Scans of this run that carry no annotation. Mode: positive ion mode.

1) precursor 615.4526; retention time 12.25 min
103.037(15),193.071(10),235.143(10),293.127(10),315.172(13),317.208(15),319.187(12),333.930(10),335.223(28),339.246(12),341.207(10),342.712(10),391.139(12),401.268(10),437.941(10),482.821(10),505.340(11),529.829(10),561.348(14),563.377(17),591.365(10),593.351(11),602.260(12),602.353(10),613.441(28),613.661(12),613.894(18),615.459(100)

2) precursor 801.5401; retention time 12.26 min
90.980(7),101.107(8),114.978(7),117.086(11),125.088(7),151.096(7),158.091(14),166.084(8),285.215(7),389.236(11),394.697(7),404.288(7),462.275(7),511.812(7),538.510(8),539.524(9),562.254(7),646.204(7),651.408(10),681.916(7),709.471(7),709.945(7),724.292(8),739.462(7),769.391(9),798.452(7),799.551(10),801.537(100)

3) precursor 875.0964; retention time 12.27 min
108.084(7),117.086(7),138.105(7),145.011(7),157.123(15),175.131(13),210.115(8),232.180(6),262.189(7),264.258(7),313.314(6),413.277(7),447.299(10),448.310(7),457.952(7),466.292(7),477.696(8),561.051(7),578.724(7),600.406(7),679.455(7),764.002(7),767.477(7),792.953(6),802.526(10),855.570(9),873.540(18),875.090(100)

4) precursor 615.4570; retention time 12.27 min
143.997(11),151.074(13),180.103(14),182.061(11),183.080(15),202.084(13),217.083(12),240.129(11),271.179(11),315.166(17),321.241(15),335.216(19),336.216(13),337.231(21),395.219(12),410.752(12),425.947(12),438.304(13),454.780(11),558.024(21),583.373(12),589.344(12),590.891(12),601.045(13),612.053(12),613.437(50),613.891(11),615.455(100)

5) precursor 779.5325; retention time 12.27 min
108.088(9),117.092(27),137.103(9),144.077(10),175.135(19),186.122(10),201.126(9),236.170(9),292.160(9),309.226(11),368.064(9),375.202(9),389.215(10),409.651(9),438.062(10),464.174(9),464.286(9),484.340(13),491.328(9),495.316(9),616.362(9),679.471(10),680.423(10),737.479(9),776.484(20),776.547(11),777.547(9),779.529(100)

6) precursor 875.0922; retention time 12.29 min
100.085(6),108.087(7),149.024(6),157.129(6),177.112(8),177.137(7),183.131(7),199.152(7),282.703(7),289.090(6),293.209(7),309.224(7),346.247(7),357.182(8),360.239(6),440.260(6),448.310(7),492.326(7),511.176(7),514.305(7),580.761(7),585.576(7),619.308(6),650.004(7),740.509(7),871.563(9),872.638(7),875.094(100)

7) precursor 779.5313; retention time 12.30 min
115.076(5),117.088(5),144.071(6),181.066(5),331.154(6),419.233(5),421.265(5),465.273(13),470.195(5),471.259(5),479.348(5),482.379(5),499.289(5),558.292(6),643.238(5),644.440(5),670.948(5),697.523(6),705.535(6),724.503(5),741.466(6),744.006(5),770.374(7),776.157(5),776.510(5),776.840(7),778.002(6),779.527(100)

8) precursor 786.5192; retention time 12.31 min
175.132(10),184.072(14),210.120(9),212.850(8),229.100(7),250.174(9),273.168(9),320.820(8),321.173(8),336.218(9),339.188(7),375.233(7),447.285(11),463.283(8),487.384(8),552.696(8),555.357(8),582.239(8),605.548(9),610.764(7),688.480(8),689.766(8),703.449(7),723.109(8),730.411(8),757.506(13),774.805(8),786.514(100)

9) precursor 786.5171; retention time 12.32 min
97.065(7),103.037(7),137.047(7),148.008(7),157.124(10),157.968(7),158.116(8),184.074(10),186.089(7),195.089(7),275.135(6),295.230(6),322.205(6),403.288(7),472.785(7),506.339(8),542.321(6),581.408(6),603.521(7),653.937(7),706.466(6),728.530(7),737.123(9),766.514(7),767.769(7),768.122(8),772.375(7),786.516(100)

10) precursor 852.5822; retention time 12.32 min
109.101(7),115.073(12),116.080(11),117.094(7),147.063(7),157.119(7),175.131(15),191.129(7),273.217(9),299.106(7),343.213(7),355.229(7),359.179(7),361.222(6),389.350(7),421.273(7),433.237(9),490.301(7),536.336(7),548.955(7),549.015(7),652.389(7),679.773(7),737.494(8),830.211(7),849.561(8),849.869(7),852.578(100)

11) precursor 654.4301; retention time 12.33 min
115.081(27),135.136(14),158.106(14),176.143(13),186.100(13),232.107(24),321.240(21),325.654(13),343.225(19),351.208(15),359.227(15),367.704(14),372.248(15),376.155(14),491.818(14),565.349(17),607.341(14),619.397(16),622.015(21),622.734(14),632.136(16),636.372(15),651.487(13),652.091(14),652.427(17),652.461(13),652.732(14),654.433(100)

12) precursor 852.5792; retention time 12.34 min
117.092(10),137.108(5),152.106(5),157.120(5),164.925(5),175.131(8),180.103(5),207.779(5),237.153(5),323.263(6),351.701(5),367.173(5),369.255(5),390.262(6),505.337(5),521.325(5),549.328(5),571.373(7),571.798(5),631.646(5),654.762(5),706.952(5),709.765(5),721.205(5),727.120(6),810.189(6),850.564(6),852.578(100)

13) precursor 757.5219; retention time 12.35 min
117.096(15),131.079(11),139.103(11),157.097(10),157.118(12),172.112(10),195.156(11),205.119(12),210.120(10),275.211(11),286.069(10),328.151(10),393.295(11),401.304(10),403.240(12),432.271(11),447.245(11),458.259(11),485.803(11),505.328(14),526.851(12),535.824(10),564.370(10),594.398(10),614.873(10),737.133(13),754.567(13),757.514(100)

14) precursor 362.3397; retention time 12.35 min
107.083(10),109.101(8),111.123(6),112.079(6),121.007(6),121.100(12),123.113(7),135.116(7),137.103(7),138.129(7),145.100(6),154.124(11),166.120(7),182.150(8),216.126(8),253.950(8),256.035(7),283.155(6),304.076(8),306.272(9),321.205(20),333.254(9),339.215(13),340.221(6),341.228(8),351.018(8),357.231(9),362.339(100)

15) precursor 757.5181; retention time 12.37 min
108.086(4),117.094(7),119.088(5),137.105(5),175.134(10),184.076(4),195.070(4),216.146(4),233.175(7),273.171(8),291.210(5),360.171(4),411.276(4),412.241(4),440.264(5),447.767(5),483.315(4),486.274(4),563.370(5),571.356(5),614.908(4),621.414(6),718.551(5),732.780(4),753.483(5),754.557(6),755.100(6),757.516(100)

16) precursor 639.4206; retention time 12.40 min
157.124(100),175.136(72),184.045(57),276.136(68),281.159(57),284.123(57),302.202(62),305.240(60),322.204(60),339.182(76),343.139(61),343.198(57),343.223(76),344.206(57),349.185(63),377.175(83),378.211(59),380.215(63),401.248(57),402.241(66),425.125(62),429.783(62),432.249(62),495.816(58),523.299(71),615.045(63),636.141(66),637.430(61)

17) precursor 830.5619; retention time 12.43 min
108.085(6),109.091(4),117.092(6),139.035(4),157.151(4),166.087(4),166.129(4),175.134(9),188.095(4),215.164(4),231.165(4),371.242(5),382.091(4),447.303(5),484.353(4),485.329(4),535.345(4),608.368(4),649.425(4),653.418(4),674.427(4),709.479(4),713.454(4),827.574(4),828.440(4),828.539(4),829.028(4),830.563(100)

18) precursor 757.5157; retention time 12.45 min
96.011(2),99.084(2),115.072(2),157.101(2),215.136(2),257.195(2),267.141(2),302.209(2),309.168(2),364.004(2),389.250(3),407.256(2),412.233(2),429.272(2),449.339(2),455.120(2),462.255(2),487.333(2),505.333(4),535.833(2),556.333(2),563.376(3),661.465(2),670.103(2),707.450(2),755.523(2),755.642(2),757.515(100)

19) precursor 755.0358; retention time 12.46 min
109.099(21),115.076(17),117.089(47),159.141(19),195.109(19),221.135(18),233.178(18),244.167(18),319.175(19),331.210(23),389.261(19),447.290(29),499.279(19),505.337(34),563.372(19),579.313(20),621.408(35),690.424(22),738.506(19),751.490(36),751.824(100),752.143(46),752.424(17),752.505(30),752.600(20),752.814(33),753.513(31),755.038(31)

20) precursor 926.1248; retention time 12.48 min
117.076(12),137.059(15),175.130(14),229.152(11),241.098(11),263.206(14),323.257(16),337.273(22),389.185(14),423.150(11),457.313(12),508.244(11),538.301(13),554.293(11),559.478(12),575.429(13),635.493(12),647.439(12),740.211(12),745.114(11),751.680(11),857.486(11),875.701(13),922.941(13),923.466(13),923.647(13),924.579(25),926.116(100)

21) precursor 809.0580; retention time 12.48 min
108.087(23),123.080(10),123.117(12),157.123(14),165.121(10),175.130(24),233.178(11),249.171(11),283.101(11),346.699(10),371.146(11),397.242(10),419.743(11),434.264(10),447.316(12),487.160(11),493.148(11),525.587(13),552.529(15),585.355(11),737.467(14),766.154(11),787.593(10),796.723(12),805.846(11),807.298(11),807.507(20),809.051(100)

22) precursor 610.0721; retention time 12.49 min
103.045(19),108.083(15),124.078(15),137.101(15),175.135(23),177.112(21),209.040(15),262.134(17),295.086(18),303.161(22),325.130(16),334.156(16),336.141(17),336.193(15),377.206(32),429.273(16),447.292(26),448.301(31),485.286(21),493.307(22),533.827(17),542.808(15),545.361(20),567.419(15),578.341(27),607.359(16),607.434(15),610.070(100)

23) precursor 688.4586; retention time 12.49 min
98.991(11),115.077(20),157.123(15),170.996(11),223.109(12),233.102(12),233.171(16),255.157(11),313.209(13),328.227(16),329.188(12),339.202(12),349.212(12),355.264(17),420.742(11),448.281(11),469.306(13),491.337(11),563.382(17),567.329(12),586.863(14),663.740(13),668.399(11),679.442(12),686.447(17),686.531(11),686.675(12),688.449(100)

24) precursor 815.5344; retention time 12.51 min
108.083(8),115.075(8),139.147(8),157.123(11),158.054(8),175.134(9),184.075(9),226.113(8),244.120(10),284.812(9),292.225(8),297.172(8),357.291(9),389.240(13),419.266(11),421.947(10),427.274(8),463.270(8),552.541(11),591.321(7),739.724(7),769.480(8),786.553(8),787.533(10),788.727(9),790.343(8),813.053(8),815.535(100)

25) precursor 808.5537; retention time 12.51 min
102.063(5),108.087(7),115.078(12),117.090(5),131.075(5),155.115(5),173.087(5),175.131(16),233.141(5),233.172(7),353.685(5),361.222(5),402.261(5),439.238(5),446.239(5),486.784(5),487.327(6),505.309(6),507.149(7),519.350(7),561.372(5),583.373(8),610.503(5),621.379(6),723.473(7),752.128(5),805.546(7),808.547(100)

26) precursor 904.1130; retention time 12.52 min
115.093(9),131.052(6),138.095(8),191.115(8),194.104(7),215.141(7),224.184(7),228.161(7),233.166(6),277.209(8),292.051(7),297.235(11),305.258(6),308.192(7),313.188(7),313.277(7),371.204(9),420.289(8),594.442(7),612.886(7),621.422(6),622.408(10),667.452(7),674.427(7),816.563(7),845.546(7),852.319(9),904.110(100)

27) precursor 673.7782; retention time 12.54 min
110.099(10),146.041(12),153.104(11),185.170(12),186.119(11),189.175(11),195.916(10),235.192(12),249.064(11),284.167(11),305.150(11),334.148(11),346.702(14),351.731(11),357.285(12),431.766(11),447.300(12),451.249(16),490.327(11),505.331(16),526.833(11),604.367(12),649.076(12),660.227(11),670.943(14),671.448(20),672.182(12),673.775(100)

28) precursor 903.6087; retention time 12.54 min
108.083(7),115.072(5),117.091(8),131.075(5),133.087(7),137.103(5),166.128(6),188.154(6),224.106(7),271.135(8),279.231(6),297.227(6),333.194(6),337.266(6),389.900(6),443.280(5),451.763(6),454.140(5),596.341(6),608.474(7),659.404(6),679.457(7),681.433(9),782.307(6),867.553(9),901.589(8),901.665(6),903.606(100)

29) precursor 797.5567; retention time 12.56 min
103.080(40),117.092(60),137.108(51),157.122(38),175.133(35),197.111(54),233.170(70),255.157(36),291.214(34),295.200(56),373.185(33),389.249(100),429.284(33),489.306(57),491.327(46),503.311(47),505.331(45),538.506(40),549.359(80),550.358(54),563.374(41),621.415(40),622.414(52),665.447(37),679.455(51),794.529(79),795.512(57),795.598(39)

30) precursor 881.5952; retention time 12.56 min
108.089(5),117.088(11),131.075(5),137.108(11),147.113(5),157.102(5),166.136(5),175.132(9),180.127(5),191.107(5),197.115(6),206.147(6),215.157(5),223.139(5),233.174(5),237.153(5),241.200(4),254.134(4),283.021(5),390.271(5),440.260(5),441.309(6),573.444(5),634.080(4),674.298(5),770.838(5),878.586(7),881.597(100)

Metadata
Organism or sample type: Homo sapiens
Instrument: maXis
Preparation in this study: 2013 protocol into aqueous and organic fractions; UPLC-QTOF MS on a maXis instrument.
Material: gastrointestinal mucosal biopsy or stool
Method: aqueous extract, maXis
Dataset: Human dataset
Repository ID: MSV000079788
